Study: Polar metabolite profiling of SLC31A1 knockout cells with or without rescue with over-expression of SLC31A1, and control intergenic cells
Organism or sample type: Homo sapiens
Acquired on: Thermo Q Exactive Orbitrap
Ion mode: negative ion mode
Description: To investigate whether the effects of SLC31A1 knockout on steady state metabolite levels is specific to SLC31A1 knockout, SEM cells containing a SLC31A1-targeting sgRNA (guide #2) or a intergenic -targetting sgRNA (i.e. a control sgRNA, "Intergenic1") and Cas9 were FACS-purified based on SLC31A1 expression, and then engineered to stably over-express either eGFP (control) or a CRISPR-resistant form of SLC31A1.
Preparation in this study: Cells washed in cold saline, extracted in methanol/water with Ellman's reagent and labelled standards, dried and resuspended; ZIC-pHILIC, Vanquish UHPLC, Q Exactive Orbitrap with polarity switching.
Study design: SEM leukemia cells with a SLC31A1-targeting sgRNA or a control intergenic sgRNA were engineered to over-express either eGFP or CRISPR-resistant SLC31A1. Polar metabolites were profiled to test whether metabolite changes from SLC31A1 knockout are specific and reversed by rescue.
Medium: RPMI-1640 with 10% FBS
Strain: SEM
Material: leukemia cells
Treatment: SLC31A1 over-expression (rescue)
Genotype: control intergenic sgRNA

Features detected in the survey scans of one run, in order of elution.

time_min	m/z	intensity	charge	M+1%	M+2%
8.87	243.083	1.2e6	-	-	-
8.87	168.024	1.2e6	-	-	-
8.87	318.064	1.1e6	-	-	-
8.87	263.041	1.0e6	-	-	-
8.87	170.057	1.0e6	-	-	-
8.87	237.124	9.4e5	-	-	-
8.87	201.017	8.3e5	-	-	-
8.87	162.070	8.3e5	-	-	-
8.87	313.061	8.2e5	-	-	-
8.87	262.074	7.9e5	-	-	-
8.87	250.057	7.2e5	-	-	-
8.87	74.025	6.6e5	-	-	-
8.87	254.078	6.3e5	-	-	-
8.87	202.029	6.2e5	-	-	-
8.87	390.037	5.8e5	-	-	-
8.87	427.940	5.7e5	-	-	-
8.87	350.031	5.2e5	-	-	-
8.87	309.916	5.1e5	-	-	-
8.87	172.830	4.8e5	-	-	-
8.87	329.029	4.4e5	-	-	-
8.87	141.019	4.4e5	-	-	-
8.87	104.035	4.2e5	-	-	-
8.87	245.015	4.2e5	-	-	-
8.87	275.054	4.1e5	-	-	-
8.87	241.029	3.8e5	-	-	-
8.87	409.987	3.7e5	-	-	-
8.87	350.090	3.6e5	-	-	-
8.87	247.046	3.6e5	-	-	-
8.87	359.974	3.5e5	-	-	-
8.87	361.058	3.4e5	-	-	-
8.87	438.949	3.3e5	-	-	-
8.87	353.877	3.3e5	-	-	-
8.87	467.945	3.3e5	-	-	-
8.87	323.062	3.2e5	-	-	-
8.87	228.063	3.1e5	-	-	-
8.87	305.066	3.1e5	-	-	-
8.87	317.067	3.0e5	-	-	-
8.87	359.998	2.9e5	-	-	-
8.87	308.990	2.9e5	-	-	-
8.87	373.082	2.9e5	-	-	-
8.87	288.120	2.8e5	-	-	-
8.87	288.916	2.7e5	-	-	-
8.87	393.982	2.6e5	-	-	-
8.89	379.069	2.0e6	1	25	-
8.89	379.978	9.3e5	-	-	-
8.89	275.093	8.9e5	-	-	-
8.89	283.023	5.4e5	-	-	-
8.89	378.073	4.1e5	-	-	-
8.89	274.057	3.6e5	-	-	-
8.90	213.982	3.5e6	-	-	-
8.90	293.176	2.0e6	1	22	-
8.90	169.025	1.5e6	-	-	-
8.90	360.971	1.2e6	-	-	-
8.90	342.960	1.1e6	-	-	-
8.90	223.046	1.0e6	-	-	-
8.90	282.993	9.5e5	-	-	-
8.90	222.062	9.0e5	-	-	-
8.90	329.153	9.0e5	-	-	-
8.90	183.013	8.8e5	-	-	-
8.90	306.064	8.7e5	1	27	-
8.90	127.004	8.6e5	-	-	-
8.90	142.999	8.0e5	-	-	-
8.90	172.025	7.6e5	-	-	-
8.90	290.069	7.2e5	-	-	-
8.90	166.014	7.0e5	-	-	-
8.90	246.062	7.0e5	-	-	-
8.90	383.047	6.8e5	-	-	-
8.90	288.053	6.7e5	-	-	-
8.90	157.014	6.0e5	-	-	-
8.90	263.987	5.9e5	-	-	-
8.90	148.994	5.7e5	-	-	-
8.90	153.869	5.1e5	-	-	-
8.90	345.995	5.1e5	-	-	-
8.90	187.006	4.8e5	-	-	-
8.90	176.056	4.7e5	-	-	-
8.90	549.176	4.6e5	-	-	-
8.90	341.964	4.5e5	-	-	-
8.90	559.972	4.3e5	-	-	-
8.90	169.062	3.7e5	-	-	-
8.90	381.990	3.4e5	-	-	-
8.90	422.004	3.3e5	-	-	-
8.90	378.049	2.6e5	-	-	-
8.92	264.983	2.9e6	-	-	-
8.92	346.992	2.3e6	1	10	-
8.92	303.016	6.0e5	-	-	-
8.92	332.031	5.2e5	-	-	-
8.93	137.007	2.8e6	-	-	-
8.93	333.027	2.7e6	1	3	-
8.93	323.043	2.7e6	-	-	-
8.93	305.032	2.3e6	1	10	-
8.93	361.022	2.1e6	1	6	-
8.93	292.084	2.0e6	-	-	-
8.93	367.069	1.9e6	1	14	-
8.93	336.074	1.4e6	1	25	-
8.93	139.022	1.4e6	-	-	-
8.93	352.093	1.2e6	-	-	-
8.93	299.025	1.1e6	-	-	-
8.93	335.079	1.0e6	-	-	-
8.93	183.006	1.0e6	-	-	-
8.93	270.013	9.9e5	-	-	-
8.93	395.064	9.6e5	1	28	-
8.93	321.027	9.5e5	-	-	-
8.93	349.059	9.2e5	-	-	-
8.93	448.020	8.5e5	-	-	-
8.93	378.037	8.5e5	-	-	-
8.93	366.037	7.7e5	-	-	-
8.93	305.051	7.7e5	-	-	-
8.93	275.041	7.5e5	-	-	-
8.93	297.095	7.3e5	-	-	-
8.93	331.012	7.0e5	-	-	-
8.93	279.017	7.0e5	-	-	-
8.93	291.017	6.9e5	-	-	-
8.93	664.118	6.8e5	1	20	-
8.93	142.014	6.4e5	-	-	-
8.93	167.004	6.3e5	-	-	-
8.93	263.022	5.7e5	-	-	-
8.93	261.006	5.6e5	-	-	-
8.93	371.046	5.6e5	-	-	-
8.93	244.987	5.6e5	-	-	-
8.93	328.897	5.5e5	-	-	-
8.93	171.030	5.5e5	-	-	-
8.93	235.027	5.2e5	-	-	-
8.93	393.079	5.0e5	-	-	-
8.93	360.026	4.9e5	-	-	-
8.93	350.053	4.2e5	-	-	-
8.93	405.096	3.9e5	-	-	-
8.93	394.068	3.8e5	-	-	-
8.93	457.027	3.8e5	-	-	-
8.93	382.992	3.7e5	-	-	-
8.93	324.865	3.5e5	-	-	-
8.93	394.081	3.4e5	-	-	-
8.93	352.068	3.4e5	-	-	-
8.93	426.954	3.3e5	-	-	-
8.93	391.089	3.1e5	-	-	-
8.93	397.079	2.9e5	-	-	-
8.95	351.038	3.3e6	1	11	20
8.95	349.022	3.0e6	1	18	-
8.95	367.032	2.9e6	1	8	-
8.95	279.053	1.9e6	-	-	-
8.95	306.052	1.6e6	-	-	-
8.95	443.048	1.0e6	-	-	-
8.95	350.041	7.9e5	-	-	-
8.95	263.058	6.5e5	-	-	-
8.95	322.047	5.2e5	-	-	-
8.95	442.052	4.8e5	-	-	-
8.95	278.057	4.2e5	-	-	-
8.95	366.073	3.9e5	-	-	-
8.95	295.048	3.5e5	-	-	-
8.95	233.047	3.3e5	-	-	-
8.95	199.036	3.0e6	-	-	-
8.95	134.865	2.9e6	-	-	-
8.95	135.895	2.7e6	-	-	-
8.95	162.839	2.1e6	-	-	-
8.95	160.842	1.8e6	-	-	-
8.95	383.064	1.6e6	1	18	-
8.95	190.040	1.4e6	-	-	-
8.95	84.009	1.3e6	-	-	-
8.95	291.053	1.3e6	-	-	-
8.95	264.041	1.1e6	-	-	-
8.95	369.013	1.1e6	1	14	-
8.95	127.051	9.0e5	-	-	-
8.95	196.025	8.8e5	-	-	-
8.95	325.059	8.7e5	-	-	-
8.95	348.026	8.0e5	-	-	-
8.95	161.036	6.2e5	-	-	-
8.95	127.999	5.2e5	-	-	-
8.95	420.025	4.9e5	-	-	-
8.95	291.036	4.8e5	-	-	-
8.95	323.026	4.2e5	-	-	-
8.95	411.095	4.0e5	-	-	-
8.95	588.175	4.0e5	-	-	-
8.95	390.015	3.3e5	-	-	-
8.95	290.056	3.2e5	-	-	-
8.95	293.069	3.1e5	-	-	-
8.95	357.068	3.0e5	-	-	-
8.95	382.068	2.9e5	-	-	-
8.95	436.019	2.9e5	-	-	-
8.95	245.958	2.7e5	-	-	-
8.97	418.009	3.5e6	1	19	-
8.97	512.992	2.3e6	-	-	-
8.97	359.047	6.2e5	-	-	-
8.98	422.040	2.1e6	1	21	-
8.98	72.993	1.8e6	-	-	-
8.98	136.863	1.6e6	-	-	-
8.98	341.036	1.3e6	-	-	-
8.98	137.892	1.1e6	-	-	-
8.98	327.057	9.4e5	-	-	-
8.98	345.068	8.5e5	-	-	-
8.98	164.836	6.2e5	-	-	-
8.98	211.001	5.8e5	-	-	-
8.98	418.112	4.4e5	-	-	-
8.98	164.985	4.1e5	-	-	-
8.98	402.014	3.8e5	-	-	-
8.98	273.041	3.6e5	-	-	-
8.98	446.021	3.6e5	-	-	-
9.00	422.144	1.0e6	1	15	-
9.01	195.811	3.4e6	-	-	-
9.01	199.805	1.9e6	-	-	-
9.01	318.096	1.6e6	1	14	-
9.01	132.900	1.3e6	-	-	-
9.01	222.999	1.1e6	-	-	-
9.01	331.088	1.1e6	-	-	-
9.01	274.038	1.0e6	-	-	-
9.01	513.995	5.7e5	-	-	-
9.01	100.004	5.6e5	-	-	-
9.01	84.770	4.3e5	-	-	-
9.01	201.802	4.2e5	-	-	-
9.01	387.024	3.9e5	-	-	-
9.01	663.151	3.2e5	1	23	-
9.01	333.019	2.8e5	-	-	-
9.03	171.006	2.8e6	-	-	-
9.03	339.053	1.5e6	-	-	-
9.03	353.071	9.3e5	1	25	-
9.03	339.057	9.0e5	-	-	-
9.03	256.096	7.7e5	-	-	-
9.03	373.045	6.3e5	-	-	-
9.03	339.047	5.8e5	-	-	-
9.03	197.022	5.7e5	-	-	-
9.03	355.034	3.4e5	-	-	-
9.03	138.860	3.0e5	-	-	-
9.03	349.039	2.9e5	-	-	-
9.03	685.134	2.8e5	-	-	-
9.06	152.989	3.4e6	-	-	-
9.06	260.993	2.9e6	-	-	-
9.06	276.987	2.8e6	-	-	-
9.06	416.947	2.4e6	-	-	-
9.06	625.949	1.7e6	-	-	-
9.06	187.022	1.1e6	-	-	-
9.06	321.985	9.2e5	-	-	-
9.06	651.965	9.2e5	1	28	-
9.06	363.037	9.1e5	-	-	-
9.06	263.022	8.7e5	-	-	-
9.06	193.008	8.0e5	-	-	-
9.06	333.028	7.0e5	-	-	-
9.06	398.957	6.6e5	-	-	-
9.06	110.991	5.9e5	-	-	-
9.06	278.057	5.2e5	-	-	-
9.06	224.996	5.1e5	-	-	-
9.06	161.036	4.6e5	-	-	-
9.06	269.039	4.4e5	-	-	-
9.06	556.981	4.0e5	-	-	-
9.06	245.015	3.8e5	-	-	-
9.06	426.954	3.8e5	-	-	-
9.06	277.974	3.0e5	-	-	-
9.06	369.027	2.8e5	-	-	-
9.06	131.054	2.7e5	-	-	-
9.06	74.962	2.6e5	-	-	-
9.09	88.040	3.2e6	-	-	-
9.09	92.048	5.5e5	-	-	-
9.11	348.025	4.0e5	-	-	-
9.11	76.970	1.6e6	-	-	-
9.11	279.016	5.9e5	-	-	-
9.11	136.040	5.8e5	-	-	-
9.11	521.026	2.8e5	-	-	-
9.11	298.886	2.7e5	-	-	-
9.13	346.992	1.2e6	-	-	-
9.13	486.976	9.4e5	1	18	10
9.13	366.085	8.8e5	1	14	-
9.13	381.085	8.2e5	1	15	-
9.14	355.918	1.0e6	1	21	-
9.14	377.054	8.8e5	1	15	-
9.14	192.051	7.8e5	-	-	-
9.14	141.980	4.8e5	-	-	-
9.14	113.024	4.0e5	-	-	-
9.14	148.994	3.6e5	-	-	-
9.14	321.027	3.3e5	-	-	-
9.14	197.976	3.1e5	-	-	-
9.14	460.960	2.7e5	-	-	-
9.14	187.005	2.6e5	-	-	-
9.16	625.950	8.8e5	1	23	-
9.17	123.902	1.4e6	-	-	-
9.17	114.056	1.2e6	-	-	-
9.17	264.983	8.7e5	-	-	-
9.17	472.064	7.7e5	1	17	23
9.17	198.934	5.9e5	-	-	-
9.17	345.995	3.8e5	-	-	-
9.17	331.051	3.1e5	-	-	-
9.17	365.002	3.0e5	-	-	-
9.18	240.001	4.4e5	-	-	-
9.18	349.059	3.8e5	-	-	-
9.19	309.916	8.4e5	-	-	-
9.19	342.960	8.0e5	1	11	-
9.19	335.062	6.3e5	-	-	-
9.19	123.056	3.2e5	-	-	-
9.19	197.996	3.1e5	-	-	-
9.19	438.949	2.7e5	-	-	-
9.19	293.052	2.6e5	-	-	-
9.21	360.971	1.3e6	1	15	-
9.22	168.043	3.3e6	1	4	-
9.22	346.056	2.1e6	1	13	-
9.22	299.880	7.3e5	-	-	-
9.22	359.975	3.5e5	-	-	-
9.25	235.046	5.6e5	-	-	-
9.27	260.993	1.4e6	1	14	7
9.27	138.986	1.1e6	-	-	-
9.27	276.987	9.3e5	-	-	-
9.27	727.045	8.2e5	1	37	-
9.27	416.947	7.5e5	-	-	-
9.27	229.987	7.1e5	-	-	-
9.27	427.941	6.6e5	-	-	-
9.27	503.056	6.5e5	-	-	-
9.27	321.986	4.3e5	-	-	-
9.27	398.957	2.9e5	-	-	-
9.27	345.075	2.8e5	-	-	-
9.27	154.996	2.6e5	-	-	-
9.30	321.080	2.8e6	1	10	5
9.30	698.080	5.6e5	-	-	-
9.30	313.113	5.3e5	-	-	-
9.30	125.900	4.9e5	-	-	-
9.30	333.058	4.5e5	-	-	-
9.30	125.006	4.4e5	-	-	-
9.30	125.036	2.8e5	-	-	-
9.30	234.062	2.7e5	-	-	-
9.32	663.106	1.3e6	1	38	4
9.32	576.031	3.4e5	1	42	42
9.33	199.036	1.5e6	-	-	-
9.33	165.019	1.4e6	-	-	-
9.33	96.977	1.0e6	-	-	-
9.33	245.078	7.3e5	-	-	-
9.33	121.029	7.3e5	-	-	-
9.33	215.067	7.0e5	-	-	-
9.33	282.993	6.9e5	-	-	-
9.33	190.036	5.4e5	-	-	-
9.33	146.059	4.1e5	-	-	-
9.33	244.046	4.0e5	-	-	-
9.33	259.057	3.6e5	-	-	-
9.33	218.031	2.9e5	-	-	-
9.33	478.069	2.9e5	-	-	-
9.33	202.036	2.6e5	-	-	-
9.35	217.046	1.1e6	-	-	-
9.35	141.019	7.5e5	-	-	-
9.35	292.059	7.3e5	-	-	-
9.35	123.009	5.8e5	-	-	-
9.35	157.014	5.5e5	-	-	-
9.35	296.056	4.3e5	-	-	-
9.35	109.041	3.7e5	-	-	-
9.35	398.986	3.4e5	-	-	-
9.35	251.987	3.2e5	-	-	-
9.35	96.985	3.0e5	-	-	-
9.35	125.024	2.6e5	-	-	-
9.37	519.980	5.9e5	-	-	-
9.38	130.999	3.0e6	-	-	-
9.38	787.118	6.5e5	-	-	-
9.38	224.024	6.0e5	-	-	-
9.38	257.078	5.0e5	-	-	-
9.38	349.078	3.6e5	-	-	-
9.41	249.022	1.3e6	-	-	-
9.41	252.983	1.0e6	-	-	-
9.41	119.035	5.4e5	-	-	-
9.41	124.002	5.3e5	-	-	-
9.41	459.091	4.6e5	-	-	-
9.41	199.025	4.0e5	-	-	-
9.41	297.973	3.7e5	-	-	-
9.41	79.957	3.4e5	-	-	-
9.43	271.004	2.0e6	-	-	-
9.43	125.007	7.5e5	-	-	-
9.43	203.020	6.8e5	-	-	-
9.43	164.000	4.3e5	-	-	-
9.43	125.900	3.7e5	-	-	-
9.43	194.013	3.5e5	-	-	-
9.43	201.052	2.9e5	-	-	-
9.43	126.020	2.8e5	-	-	-
9.43	232.046	2.7e5	-	-	-
9.43	521.034	2.6e5	-	-	-
9.46	96.977	1.1e6	-	-	-
9.46	121.041	7.0e5	-	-	-
9.46	278.043	6.7e5	-	-	-
9.46	197.977	4.5e5	-	-	-
9.46	303.036	4.4e5	-	-	-
9.48	344.976	4.1e5	1	19	-
9.48	430.997	3.9e5	-	-	-
9.48	113.036	3.1e6	-	-	-
9.48	114.020	1.8e6	-	-	-
9.48	95.980	1.7e6	-	-	-
9.48	187.025	1.5e6	-	-	-
9.48	409.099	1.0e6	1	26	-
9.48	222.043	8.4e5	-	-	-
9.48	302.099	7.6e5	1	6	-
9.48	314.965	6.9e5	1	12	-
9.48	458.081	5.5e5	-	-	-
9.48	215.020	3.8e5	-	-	-
9.48	682.129	3.4e5	1	35	-
9.48	335.026	3.4e5	-	-	-
9.48	308.062	3.1e5	-	-	-
9.48	111.020	2.8e5	-	-	-
9.51	76.970	3.0e6	-	-	-
9.51	231.062	2.7e6	1	8	-
9.51	245.030	6.7e5	-	-	-
9.51	166.054	5.4e5	-	-	-
9.51	153.028	5.3e5	-	-	-
9.51	265.019	4.1e5	-	-	-
9.51	99.045	2.9e5	-	-	-
9.51	342.997	2.7e5	-	-	-
9.51	208.935	2.6e5	-	-	-
9.54	494.891	2.2e6	-	-	-
9.54	260.992	1.5e6	1	12	11
9.54	138.986	1.4e6	-	-	-
9.54	276.987	1.3e6	-	-	-
9.54	229.986	9.7e5	-	-	-
9.54	416.947	6.8e5	-	-	-
